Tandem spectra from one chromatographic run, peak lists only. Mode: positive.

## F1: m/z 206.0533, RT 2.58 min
-----
pico 178.0542 intens. 999
pico 132.0490 intens. 805
pico 160.0435 intens. 176
pico 104.0544 intens. 79
pico 179.0569 intens. 75
pico 133.0508 intens. 55
pico 148.0425 intens. 41
pico 162.0604 intens. 40
-----

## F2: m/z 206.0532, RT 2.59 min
-----
pico 178.0539 intens. 999
pico 132.0490 intens. 877
pico 160.0431 intens. 183
pico 179.0573 intens. 54
pico 104.0542 intens. 50
pico 148.0443 intens. 43
pico 206.0498 intens. 38
pico 162.0587 intens. 38
pico 133.0508 intens. 36
pico 146.0642 intens. 32
-----

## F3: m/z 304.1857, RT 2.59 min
-----
pico 125.0643 intens. 999
pico 100.0810 intens. 667
pico 85.0337 intens. 625
pico 143.0739 intens. 363
pico 97.0704 intens. 299
pico 84.0867 intens. 241
pico 227.0963 intens. 235
pico 102.0974 intens. 229
pico 110.0756 intens. 210
pico 146.0848 intens. 181
pico 115.0799 intens. 172
pico 144.1053 intens. 155
pico 245.1061 intens. 152
pico 264.2083 intens. 143
pico 126.0675 intens. 123
pico 244.0319 intens. 113
pico 130.0907 intens. 105
pico 137.1112 intens. 102
pico 123.1213 intens. 101
pico 86.1018 intens. 90
pico 221.1709 intens. 83
pico 136.0827 intens. 82
-----

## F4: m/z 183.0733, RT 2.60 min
-----
pico 123.0480 intens. 999
pico 137.0648 intens. 802
pico 119.0542 intens. 201
pico 91.0600 intens. 198
pico 109.0700 intens. 123
pico 95.0531 intens. 114
pico 131.9784 intens. 73
pico 108.0507 intens. 66
pico 113.9674 intens. 63
pico 165.0603 intens. 58
pico 146.0983 intens. 57
pico 81.0745 intens. 54
pico 107.0565 intens. 51
pico 134.1004 intens. 47
pico 69.0029 intens. 46
pico 124.0524 intens. 38
pico 72.0852 intens. 36
pico 130.0670 intens. 36
pico 92.0608 intens. 35
pico 117.0621 intens. 35
-----

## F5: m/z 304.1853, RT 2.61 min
-----
pico 125.0643 intens. 999
pico 85.0341 intens. 758
pico 100.0804 intens. 575
pico 143.0748 intens. 402
pico 115.0801 intens. 270
pico 227.0962 intens. 261
pico 97.0699 intens. 220
pico 137.1109 intens. 190
pico 144.1060 intens. 139
pico 245.1054 intens. 135
pico 146.0855 intens. 129
pico 110.0764 intens. 114
pico 137.0626 intens. 86
pico 84.0874 intens. 84
pico 221.1704 intens. 75
pico 264.2123 intens. 71
pico 86.1024 intens. 70
pico 86.0379 intens. 70
pico 244.0301 intens. 69
pico 130.0924 intens. 65
pico 133.0818 intens. 64
pico 102.0964 intens. 61
-----

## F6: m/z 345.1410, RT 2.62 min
-----
pico 327.1240 intens. 999
pico 302.1275 intens. 860
pico 284.1182 intens. 827
pico 259.1219 intens. 675
pico 231.1016 intens. 643
pico 132.0492 intens. 595
pico 285.1009 intens. 535
pico 136.0794 intens. 436
pico 150.0594 intens. 423
pico 70.0704 intens. 366
pico 194.0719 intens. 349
pico 257.1073 intens. 312
pico 328.1236 intens. 297
pico 151.0651 intens. 276
pico 277.1315 intens. 251
pico 84.0880 intens. 247
pico 239.1437 intens. 240
pico 130.0922 intens. 235
pico 232.1109 intens. 227
pico 309.1518 intens. 220
pico 141.1057 intens. 192
pico 260.1252 intens. 185
-----

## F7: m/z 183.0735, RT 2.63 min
-----
pico 123.0487 intens. 999
pico 137.0641 intens. 771
pico 119.0532 intens. 244
pico 91.0602 intens. 221
pico 109.0702 intens. 162
pico 113.9673 intens. 117
pico 97.9732 intens. 68
pico 148.0455 intens. 47
pico 110.0748 intens. 46
pico 131.9778 intens. 46
pico 134.1026 intens. 45
pico 165.0578 intens. 44
pico 117.0599 intens. 43
pico 121.0438 intens. 43
pico 138.0659 intens. 42
pico 136.9558 intens. 42
pico 70.0670 intens. 41
-----

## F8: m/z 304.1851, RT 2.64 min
-----
pico 125.0642 intens. 999
pico 85.0342 intens. 552
pico 143.0744 intens. 389
pico 100.0808 intens. 356
pico 227.0956 intens. 227
pico 115.0800 intens. 217
pico 97.0692 intens. 179
pico 144.1061 intens. 177
pico 137.1116 intens. 166
pico 146.0848 intens. 113
pico 264.2116 intens. 97
pico 221.1680 intens. 91
pico 245.1053 intens. 85
pico 110.0760 intens. 68
pico 69.0769 intens. 61
pico 126.0675 intens. 57
pico 84.0866 intens. 57
pico 137.0637 intens. 49
pico 266.1920 intens. 44
pico 244.0315 intens. 42
pico 199.1002 intens. 41
pico 161.0831 intens. 40
-----

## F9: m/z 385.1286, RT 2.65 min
-----
pico 190.0653 intens. 999
pico 112.0550 intens. 571
pico 147.0595 intens. 518
pico 162.0586 intens. 137
pico 110.0761 intens. 95
pico 113.0581 intens. 72
pico 144.0695 intens. 58
pico 174.0256 intens. 57
pico 242.0641 intens. 57
pico 224.0546 intens. 53
pico 191.0669 intens. 51
pico 98.0652 intens. 45
pico 70.0690 intens. 44
pico 84.0853 intens. 43
pico 94.0456 intens. 42
pico 96.0496 intens. 40
pico 148.0612 intens. 39
pico 156.0820 intens. 36
pico 116.0750 intens. 35
pico 119.0621 intens. 33
pico 187.1129 intens. 31
-----

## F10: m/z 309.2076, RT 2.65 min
-----
pico 137.1118 intens. 999
pico 264.2100 intens. 600
pico 221.1690 intens. 396
pico 266.1894 intens. 366
pico 262.1951 intens. 136
pico 265.2137 intens. 117
pico 220.1848 intens. 106
pico 138.1156 intens. 84
pico 222.1711 intens. 78
pico 222.1995 intens. 71
pico 205.1729 intens. 68
pico 267.1918 intens. 66
pico 86.1021 intens. 51
pico 84.0862 intens. 48
pico 246.2003 intens. 47
pico 150.1187 intens. 40
pico 140.0728 intens. 38
pico 263.1979 intens. 35
pico 130.0903 intens. 30
-----

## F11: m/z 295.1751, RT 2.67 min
-----
pico 86.1016 intens. 999
pico 136.0668 intens. 711
pico 206.1230 intens. 358
pico 107.0541 intens. 311
pico 165.0594 intens. 247
pico 84.0863 intens. 224
pico 137.0657 intens. 184
pico 182.0862 intens. 162
pico 123.0472 intens. 145
pico 295.1729 intens. 108
pico 120.0854 intens. 103
pico 130.0894 intens. 96
pico 110.0777 intens. 86
pico 147.1197 intens. 77
pico 119.0541 intens. 76
pico 147.0508 intens. 71
pico 70.0730 intens. 67
pico 293.1526 intens. 65
pico 174.0615 intens. 65
pico 233.1684 intens. 64
pico 236.1317 intens. 61
pico 149.0645 intens. 60
-----

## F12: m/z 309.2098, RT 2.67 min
-----
pico 137.1118 intens. 999
pico 264.2104 intens. 610
pico 221.1684 intens. 381
pico 266.1897 intens. 306
pico 262.1942 intens. 149
pico 265.2132 intens. 127
pico 220.1845 intens. 106
pico 138.1152 intens. 77
pico 267.1927 intens. 66
pico 205.1735 intens. 57
pico 222.1985 intens. 52
pico 222.1712 intens. 51
pico 290.1895 intens. 50
pico 86.1022 intens. 45
pico 84.0873 intens. 40
pico 246.2013 intens. 32
-----

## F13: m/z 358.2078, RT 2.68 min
-----
pico 245.1158 intens. 999
pico 70.0715 intens. 272
pico 227.1425 intens. 145
pico 246.1165 intens. 116
pico 181.1005 intens. 92
pico 84.0867 intens. 90
pico 181.0547 intens. 81
pico 86.1016 intens. 80
pico 84.0499 intens. 76
pico 136.0791 intens. 68
pico 208.1119 intens. 66
pico 162.0632 intens. 64
pico 227.1037 intens. 58
pico 232.1728 intens. 57
pico 282.1239 intens. 57
pico 339.2036 intens. 54
pico 116.0760 intens. 52
pico 138.0619 intens. 51
pico 180.1147 intens. 51
pico 300.1357 intens. 49
pico 110.0755 intens. 48
pico 155.0861 intens. 45
-----

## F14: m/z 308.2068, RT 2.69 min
-----
pico 137.1120 intens. 999
pico 264.2096 intens. 602
pico 221.1685 intens. 458
pico 266.1897 intens. 348
pico 262.1950 intens. 154
pico 265.2135 intens. 92
pico 220.1852 intens. 84
pico 86.1018 intens. 77
pico 222.2006 intens. 64
pico 84.0862 intens. 62
pico 138.1148 intens. 62
pico 205.1743 intens. 60
pico 222.1748 intens. 60
pico 140.0753 intens. 37
pico 246.2014 intens. 36
pico 290.1907 intens. 35
pico 150.1185 intens. 33
pico 267.1917 intens. 33
pico 163.1267 intens. 32
pico 128.1099 intens. 31
-----

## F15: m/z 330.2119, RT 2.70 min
-----
pico 217.1218 intens. 999
pico 282.1837 intens. 595
pico 110.0761 intens. 471
pico 70.0715 intens. 305
pico 328.1904 intens. 265
pico 86.1016 intens. 228
pico 116.0748 intens. 129
pico 156.0812 intens. 113
pico 187.1106 intens. 112
pico 132.1050 intens. 104
pico 95.0663 intens. 97
pico 134.0649 intens. 93
pico 195.0803 intens. 78
pico 218.1244 intens. 78
pico 129.1071 intens. 76
pico 183.1535 intens. 76
pico 98.0634 intens. 71
pico 283.1894 intens. 70
pico 130.0892 intens. 67
pico 267.1053 intens. 62
pico 141.1062 intens. 60
pico 201.1281 intens. 59
-----

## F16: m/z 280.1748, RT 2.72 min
-----
pico 193.1372 intens. 999
pico 175.1265 intens. 776
pico 109.0814 intens. 350
pico 177.1430 intens. 331
pico 238.1587 intens. 327
pico 121.0816 intens. 253
pico 192.1523 intens. 186
pico 194.1700 intens. 179
pico 84.0868 intens. 171
pico 236.1798 intens. 153
pico 176.1308 intens. 102
pico 207.1241 intens. 98
pico 86.1023 intens. 83
pico 130.0928 intens. 82
pico 147.0962 intens. 82
pico 107.0549 intens. 81
pico 110.0785 intens. 79
pico 221.1335 intens. 76
pico 194.1439 intens. 75
pico 146.0648 intens. 64
pico 239.1600 intens. 63
pico 108.0732 intens. 63
-----

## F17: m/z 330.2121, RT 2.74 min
-----
pico 282.1844 intens. 999
pico 217.1215 intens. 913
pico 110.0763 intens. 763
pico 328.1905 intens. 497
pico 70.0717 intens. 369
pico 86.1008 intens. 320
pico 229.1578 intens. 285
pico 131.0868 intens. 133
pico 187.1131 intens. 129
pico 283.1842 intens. 127
pico 130.0910 intens. 123
pico 134.0662 intens. 119
pico 132.1064 intens. 118
pico 221.0946 intens. 118
pico 147.1146 intens. 111
pico 136.0804 intens. 105
pico 84.0873 intens. 99
pico 95.0648 intens. 97
pico 218.1259 intens. 97
pico 124.0453 intens. 93
pico 141.1079 intens. 88
pico 254.1613 intens. 83
-----

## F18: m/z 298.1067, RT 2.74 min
-----
pico 136.0667 intens. 999
pico 229.1585 intens. 581
pico 120.0857 intens. 410
pico 70.0716 intens. 256
pico 110.0765 intens. 204
pico 84.0868 intens. 178
pico 141.1072 intens. 164
pico 296.2088 intens. 136
pico 121.0883 intens. 120
pico 86.1022 intens. 114
pico 137.0674 intens. 101
pico 169.1008 intens. 95
pico 84.0503 intens. 91
pico 130.0922 intens. 85
pico 116.0741 intens. 82
pico 134.1020 intens. 80
pico 162.0616 intens. 71
pico 107.0524 intens. 70
pico 134.0658 intens. 69
pico 193.0822 intens. 69
pico 175.1275 intens. 68
pico 146.0638 intens. 67
-----

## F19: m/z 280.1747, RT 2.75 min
-----
pico 193.1369 intens. 999
pico 175.1270 intens. 860
pico 137.0647 intens. 398
pico 238.1578 intens. 380
pico 177.1427 intens. 348
pico 109.0807 intens. 320
pico 84.0863 intens. 226
pico 121.0804 intens. 223
pico 86.1017 intens. 184
pico 192.1536 intens. 151
pico 194.1694 intens. 140
pico 194.1399 intens. 124
pico 236.1781 intens. 119
pico 176.1306 intens. 99
pico 147.0959 intens. 86
pico 108.0739 intens. 70
pico 129.1074 intens. 57
pico 107.0550 intens. 52
pico 110.0789 intens. 51
pico 135.0978 intens. 50
pico 264.1603 intens. 49
pico 149.1124 intens. 47
-----

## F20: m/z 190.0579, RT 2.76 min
-----
pico 162.0596 intens. 999
pico 144.0484 intens. 238
pico 116.0539 intens. 217
pico 89.0448 intens. 110
pico 163.0622 intens. 82
pico 146.0646 intens. 35
-----

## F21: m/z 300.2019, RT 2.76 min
-----
pico 229.1579 intens. 999
pico 70.0718 intens. 566
pico 136.0644 intens. 312
pico 141.1062 intens. 278
pico 84.0877 intens. 194
pico 110.0739 intens. 132
pico 230.1623 intens. 121
pico 137.0665 intens. 103
pico 86.1018 intens. 102
pico 162.0577 intens. 97
pico 169.1003 intens. 79
pico 130.0917 intens. 73
pico 120.0859 intens. 65
pico 285.1260 intens. 65
pico 134.1012 intens. 65
pico 192.1143 intens. 61
pico 206.1241 intens. 60
pico 122.0722 intens. 55
pico 137.0515 intens. 55
pico 143.0752 intens. 55
pico 241.0404 intens. 53
pico 129.1066 intens. 53
-----

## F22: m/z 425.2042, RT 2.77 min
-----
pico 389.1732 intens. 999
pico 214.1117 intens. 538
pico 390.1775 intens. 259
pico 263.1414 intens. 217
pico 232.1198 intens. 189
pico 196.1012 intens. 186
pico 407.1823 intens. 125
pico 215.1157 intens. 117
pico 136.0810 intens. 72
pico 70.0713 intens. 71
pico 233.1273 intens. 68
pico 110.0766 intens. 65
pico 292.1222 intens. 64
pico 371.1642 intens. 63
pico 425.2057 intens. 63
pico 345.1440 intens. 62
pico 178.0887 intens. 54
pico 275.1457 intens. 52
pico 116.0743 intens. 51
pico 142.0909 intens. 49
pico 230.1404 intens. 46
pico 126.0589 intens. 46
-----

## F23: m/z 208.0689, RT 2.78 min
-----
pico 162.0592 intens. 999
pico 144.0487 intens. 216
pico 134.0645 intens. 160
pico 116.0542 intens. 123
pico 163.0618 intens. 73
pico 148.0437 intens. 50
-----

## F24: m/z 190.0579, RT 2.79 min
-----
pico 162.0593 intens. 999
pico 116.0541 intens. 248
pico 144.0490 intens. 241
pico 134.0648 intens. 76
pico 89.0437 intens. 69
pico 163.0617 intens. 58
pico 148.0452 intens. 34
pico 117.0578 intens. 33
-----

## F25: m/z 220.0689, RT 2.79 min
-----
pico 133.0571 intens. 999
pico 161.0514 intens. 875
pico 178.0544 intens. 323
pico 105.0631 intens. 280
pico 145.0876 intens. 233
pico 144.0869 intens. 227
pico 120.0853 intens. 202
pico 146.0276 intens. 143
pico 104.0548 intens. 137
pico 160.0418 intens. 132
pico 130.0694 intens. 120
pico 148.0806 intens. 119
pico 162.0570 intens. 107
pico 134.0601 intens. 105
pico 135.0381 intens. 103
pico 203.1577 intens. 103
pico 165.0709 intens. 101
pico 176.0755 intens. 96
pico 179.0552 intens. 91
pico 107.0549 intens. 86
pico 146.0629 intens. 66
pico 147.0368 intens. 60
-----

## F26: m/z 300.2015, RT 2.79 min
-----
pico 229.1585 intens. 999
pico 70.0703 intens. 508
pico 141.1070 intens. 233
pico 136.0685 intens. 199
pico 110.0765 intens. 191
pico 162.0598 intens. 178
pico 84.0847 intens. 145
pico 230.1596 intens. 135
pico 168.0774 intens. 127
pico 226.0482 intens. 119
pico 137.0643 intens. 107
pico 183.1507 intens. 106
pico 158.1229 intens. 102
pico 130.0914 intens. 101
pico 86.1017 intens. 95
pico 285.1310 intens. 91
pico 167.0741 intens. 82
pico 72.0858 intens. 76
pico 147.0497 intens. 76
pico 169.1017 intens. 75
pico 146.0664 intens. 73
pico 179.0745 intens. 72
-----

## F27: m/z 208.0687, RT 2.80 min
-----
pico 162.0593 intens. 999
pico 144.0491 intens. 260
pico 134.0647 intens. 180
pico 116.0542 intens. 136
pico 148.0438 intens. 87
pico 163.0625 intens. 69
-----

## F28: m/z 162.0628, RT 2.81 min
-----
pico 116.0542 intens. 999
pico 144.0492 intens. 619
pico 162.0594 intens. 471
pico 134.0646 intens. 397
pico 89.0441 intens. 350
pico 117.0592 intens. 102
pico 107.0541 intens. 100
pico 133.0574 intens. 71
pico 106.0704 intens. 62
pico 145.0525 intens. 62
pico 105.0503 intens. 38
pico 91.0595 intens. 31
-----

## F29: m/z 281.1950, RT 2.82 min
-----
pico 137.0642 intens. 999
pico 86.1018 intens. 215
pico 162.0595 intens. 144
pico 281.1914 intens. 106
pico 147.0970 intens. 104
pico 138.0667 intens. 73
pico 146.0647 intens. 47
pico 264.1625 intens. 43
pico 193.1384 intens. 41
pico 175.1266 intens. 36
pico 163.1267 intens. 32
pico 122.0376 intens. 31
pico 151.0806 intens. 31
-----

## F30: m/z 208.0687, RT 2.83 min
-----
pico 162.0593 intens. 999
pico 144.0490 intens. 275
pico 134.0645 intens. 181
pico 116.0542 intens. 143
pico 148.0439 intens. 86
pico 163.0623 intens. 65
-----

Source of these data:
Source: Mus musculus
Mass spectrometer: impact
Study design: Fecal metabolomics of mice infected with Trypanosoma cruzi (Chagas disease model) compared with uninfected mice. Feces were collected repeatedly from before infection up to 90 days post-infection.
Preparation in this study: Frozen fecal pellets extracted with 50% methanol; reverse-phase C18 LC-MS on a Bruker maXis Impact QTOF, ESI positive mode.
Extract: 50% methanol
Health: Chagas disease (infected)
Treatment: Trypanosoma cruzi infection (CL+Luc)
Time: day 10 post-infection
Material: feces
Method: LC-MS C18 positive ESI, maXis Impact
Infection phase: post
Latitude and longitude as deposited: 32.84 N, 117.26 W
Keywords: Chagas, fecal, Trypanosoma cruzi
